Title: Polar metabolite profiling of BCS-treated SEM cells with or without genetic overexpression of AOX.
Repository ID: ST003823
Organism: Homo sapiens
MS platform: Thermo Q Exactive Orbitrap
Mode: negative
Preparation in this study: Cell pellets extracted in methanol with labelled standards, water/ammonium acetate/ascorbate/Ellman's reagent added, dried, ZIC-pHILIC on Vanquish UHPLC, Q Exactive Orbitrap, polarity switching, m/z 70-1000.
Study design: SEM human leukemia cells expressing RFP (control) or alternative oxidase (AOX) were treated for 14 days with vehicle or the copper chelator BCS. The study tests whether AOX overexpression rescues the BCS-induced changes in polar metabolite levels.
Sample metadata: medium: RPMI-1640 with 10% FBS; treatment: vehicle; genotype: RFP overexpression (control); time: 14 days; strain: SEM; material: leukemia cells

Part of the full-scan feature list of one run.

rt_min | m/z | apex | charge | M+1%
11.01 | 363.068 | 1.1e5 | - | -
11.01 | 136.036 | 9.1e4 | - | -
11.01 | 795.056 | 7.9e4 | - | -
11.01 | 163.113 | 7.8e4 | - | -
11.01 | 221.082 | 6.0e4 | - | -
11.01 | 111.045 | 5.9e4 | - | -
11.03 | 456.993 | 7.7e5 | 1 | 17
11.03 | 735.982 | 7.3e5 | 1 | 32
11.03 | 135.073 | 2.4e5 | - | -
11.03 | 135.039 | 1.2e5 | - | -
11.03 | 90.971 | 1.2e5 | - | -
11.03 | 757.969 | 1.0e5 | - | -
11.03 | 573.965 | 9.3e4 | - | -
11.03 | 424.055 | 7.2e4 | - | -
11.05 | 379.033 | 4.3e5 | 1 | 13
11.05 | 351.038 | 3.0e5 | 1 | 14
11.05 | 282.020 | 2.3e5 | - | -
11.06 | 426.022 | 1.1e6 | - | -
11.06 | 129.019 | 1.0e6 | - | -
11.06 | 135.025 | 3.5e5 | - | -
11.06 | 108.004 | 2.0e5 | - | -
11.06 | 78.959 | 2.0e5 | - | -
11.06 | 367.486 | 1.4e5 | 2 | 33
11.06 | 152.035 | 9.9e4 | - | -
11.06 | 299.044 | 6.0e4 | - | -
11.06 | 546.502 | 6.0e4 | 2 | 86
11.06 | 125.061 | 5.7e4 | - | -
11.08 | 545.968 | 3.2e5 | 1 | 26
11.08 | 112.988 | 4.6e5 | - | -
11.08 | 134.047 | 3.0e5 | - | -
11.08 | 264.474 | 2.9e5 | - | -
11.08 | 587.979 | 2.9e5 | 1 | 27
11.08 | 257.981 | 1.9e5 | - | -
11.08 | 392.904 | 1.9e5 | - | -
11.08 | 567.053 | 1.7e5 | - | -
11.08 | 427.025 | 1.4e5 | - | -
11.08 | 378.036 | 1.3e5 | - | -
11.08 | 563.936 | 1.2e5 | - | -
11.08 | 158.925 | 1.1e5 | - | -
11.08 | 368.008 | 8.4e4 | - | -
11.08 | 220.147 | 7.1e4 | - | -
11.08 | 74.025 | 5.9e4 | - | -
11.08 | 142.051 | 5.7e4 | - | -
11.11 | 263.976 | 5.2e5 | - | -
11.11 | 402.995 | 5.0e5 | 1 | 11
11.11 | 516.973 | 3.2e5 | - | -
11.11 | 197.977 | 2.2e5 | - | -
11.11 | 530.959 | 1.1e5 | - | -
11.11 | 144.111 | 1.1e5 | - | -
11.11 | 289.115 | 1.0e5 | - | -
11.11 | 543.936 | 8.7e4 | - | -
11.11 | 625.939 | 7.9e4 | - | -
11.11 | 346.057 | 7.4e4 | - | -
11.11 | 122.033 | 7.3e4 | - | -
11.11 | 379.068 | 6.9e4 | - | -
11.13 | 363.038 | 6.6e5 | 1 | 15
11.13 | 517.474 | 1.2e5 | - | -
11.13 | 261.966 | 1.1e5 | - | -
11.13 | 549.939 | 9.1e4 | - | -
11.13 | 281.464 | 8.7e4 | - | -
11.16 | 123.999 | 8.5e5 | - | -
11.16 | 213.007 | 1.9e5 | - | -
11.16 | 172.958 | 1.8e5 | - | -
11.16 | 362.041 | 1.6e5 | - | -
11.16 | 197.912 | 9.7e4 | - | -
11.16 | 580.026 | 6.2e4 | - | -
11.18 | 152.989 | 6.5e5 | - | -
11.18 | 425.038 | 3.6e5 | - | -
11.18 | 88.988 | 3.0e5 | - | -
11.18 | 372.003 | 1.8e5 | 1 | 24
11.18 | 254.991 | 8.7e4 | - | -
11.18 | 490.874 | 5.8e4 | - | -
11.18 | 154.003 | 5.7e4 | - | -
11.21 | 241.012 | 3.3e5 | - | -
11.21 | 198.060 | 1.2e5 | - | -
11.21 | 319.044 | 8.3e4 | - | -
11.21 | 133.034 | 6.2e4 | - | -
11.21 | 536.068 | 5.9e4 | - | -
11.21 | 145.087 | 5.8e4 | - | -
11.23 | 353.009 | 1.6e5 | - | -
11.23 | 129.019 | 1.1e6 | - | -
11.23 | 99.009 | 5.9e5 | - | -
11.23 | 88.040 | 8.0e4 | - | -
11.26 | 155.071 | 8.7e4 | - | -
11.26 | 176.039 | 6.4e4 | - | -
11.26 | 170.028 | 6.3e4 | - | -
11.28 | 136.033 | 9.7e5 | - | -
11.28 | 87.009 | 3.7e5 | - | -
11.28 | 406.031 | 1.3e5 | - | -
11.31 | 121.029 | 8.3e5 | - | -
11.31 | 197.977 | 2.8e5 | - | -
11.31 | 108.004 | 1.9e5 | - | -
11.31 | 288.917 | 9.5e4 | - | -
11.31 | 167.038 | 6.6e4 | - | -
11.34 | 129.019 | 1.1e6 | - | -
11.34 | 422.038 | 1.0e5 | - | -
11.36 | 135.025 | 1.3e5 | - | -
11.36 | 117.056 | 6.2e4 | - | -
11.38 | 533.087 | 5.9e4 | - | -
11.39 | 303.083 | 1.1e6 | - | -
11.39 | 123.999 | 9.4e5 | - | -
11.39 | 106.996 | 5.6e5 | - | -
11.39 | 285.073 | 4.2e5 | - | -
11.39 | 578.960 | 1.4e5 | - | -
11.39 | 135.035 | 1.3e5 | - | -
11.39 | 154.975 | 1.2e5 | - | -
11.39 | 341.073 | 1.1e5 | - | -
11.39 | 388.966 | 8.1e4 | - | -
11.39 | 325.066 | 5.9e4 | - | -
11.41 | 335.006 | 1.5e5 | - | -
11.41 | 304.087 | 1.5e5 | 1 | 15
11.41 | 197.999 | 1.2e5 | - | -
11.41 | 245.030 | 1.1e5 | - | -
11.41 | 239.004 | 1.1e5 | - | -
11.41 | 206.031 | 9.9e4 | - | -
11.41 | 93.001 | 8.7e4 | - | -
11.41 | 334.010 | 6.6e4 | - | -
11.41 | 365.035 | 5.9e4 | - | -
11.44 | 118.999 | 1.1e6 | - | -
11.44 | 75.009 | 8.1e5 | - | -
11.44 | 149.009 | 2.8e5 | - | -
11.44 | 364.991 | 2.0e5 | - | -
11.44 | 257.981 | 2.0e5 | - | -
11.44 | 184.986 | 1.6e5 | - | -
11.44 | 197.913 | 1.5e5 | - | -
11.44 | 198.063 | 1.1e5 | - | -
11.44 | 135.025 | 9.1e4 | - | -
11.44 | 154.947 | 6.2e4 | - | -
11.46 | 391.033 | 1.0e6 | 1 | 13
11.46 | 390.036 | 2.8e5 | - | -
11.46 | 123.999 | 1.3e6 | - | -
11.46 | 99.009 | 6.3e5 | - | -
11.46 | 112.988 | 4.7e5 | - | -
11.46 | 367.052 | 3.1e5 | 1 | 15
11.46 | 197.978 | 2.7e5 | - | -
11.46 | 175.017 | 1.1e5 | - | -
11.46 | 303.017 | 7.9e4 | - | -
11.46 | 359.043 | 7.6e4 | - | -
11.46 | 146.046 | 7.2e4 | - | -
11.46 | 295.031 | 6.3e4 | - | -
11.48 | 402.011 | 1.5e5 | - | -
11.49 | 426.069 | 2.3e5 | 1 | 14
11.49 | 257.030 | 8.6e4 | - | -
11.49 | 130.051 | 6.5e4 | - | -
11.49 | 235.046 | 6.0e4 | - | -
11.51 | 335.043 | 2.0e5 | - | -
11.51 | 197.974 | 1.2e5 | - | -
11.51 | 154.996 | 7.2e4 | - | -
11.51 | 154.003 | 6.9e4 | - | -
11.54 | 385.063 | 1.3e5 | 1 | 9
11.54 | 168.983 | 8.8e4 | - | -
11.54 | 408.059 | 8.0e4 | - | -
11.54 | 170.028 | 6.5e4 | - | -
11.56 | 364.991 | 2.7e5 | 1 | 17
11.57 | 88.988 | 5.4e5 | - | -
11.57 | 134.047 | 2.3e5 | - | -
11.57 | 198.060 | 1.4e5 | - | -
11.57 | 153.990 | 7.9e4 | - | -
11.57 | 425.073 | 6.9e4 | - | -
11.57 | 100.040 | 6.6e4 | - | -
11.59 | 129.019 | 1.1e6 | - | -
11.59 | 112.988 | 3.6e5 | - | -
11.59 | 197.978 | 3.3e5 | - | -
11.59 | 219.968 | 1.0e5 | - | -
11.59 | 371.539 | 9.5e4 | - | -
11.59 | 175.017 | 9.3e4 | - | -
11.59 | 185.987 | 8.7e4 | - | -
11.59 | 277.057 | 8.3e4 | - | -
11.59 | 192.023 | 7.4e4 | - | -
11.59 | 187.061 | 6.7e4 | - | -
11.59 | 154.996 | 6.6e4 | - | -
11.59 | 229.976 | 6.4e4 | - | -
11.59 | 351.057 | 5.9e4 | - | -
11.61 | 306.985 | 4.4e5 | 1 | 15
11.61 | 257.981 | 2.6e5 | - | -
11.61 | 643.119 | 1.4e5 | 1 | 20
11.62 | 126.020 | 6.8e4 | - | -
11.62 | 279.036 | 6.5e4 | - | -
11.64 | 123.999 | 1.2e6 | - | -
11.64 | 312.008 | 2.8e5 | - | -
11.64 | 744.087 | 1.5e5 | 1 | 23
11.64 | 391.983 | 8.8e4 | - | -
11.67 | 313.004 | 1.2e6 | 1 | 7
11.67 | 390.982 | 7.1e5 | - | -
11.67 | 389.985 | 2.0e5 | - | -
11.67 | 198.062 | 1.2e5 | - | -
11.67 | 205.035 | 6.2e4 | - | -
11.69 | 409.099 | 1.2e5 | - | -
11.69 | 468.959 | 7.6e4 | 1 | 28
11.69 | 166.044 | 4.0e5 | - | -
11.69 | 267.036 | 3.2e5 | 1 | 10
11.69 | 427.054 | 2.2e5 | - | -
11.69 | 235.027 | 5.9e4 | - | -
11.71 | 393.048 | 3.8e5 | 1 | 12
11.71 | 392.052 | 8.3e4 | - | -
11.72 | 265.020 | 9.3e5 | 1 | 10
11.72 | 87.009 | 4.8e5 | - | -
11.72 | 177.029 | 2.9e5 | - | -
11.72 | 441.050 | 2.0e5 | 1 | 15
11.72 | 100.988 | 1.8e5 | - | -
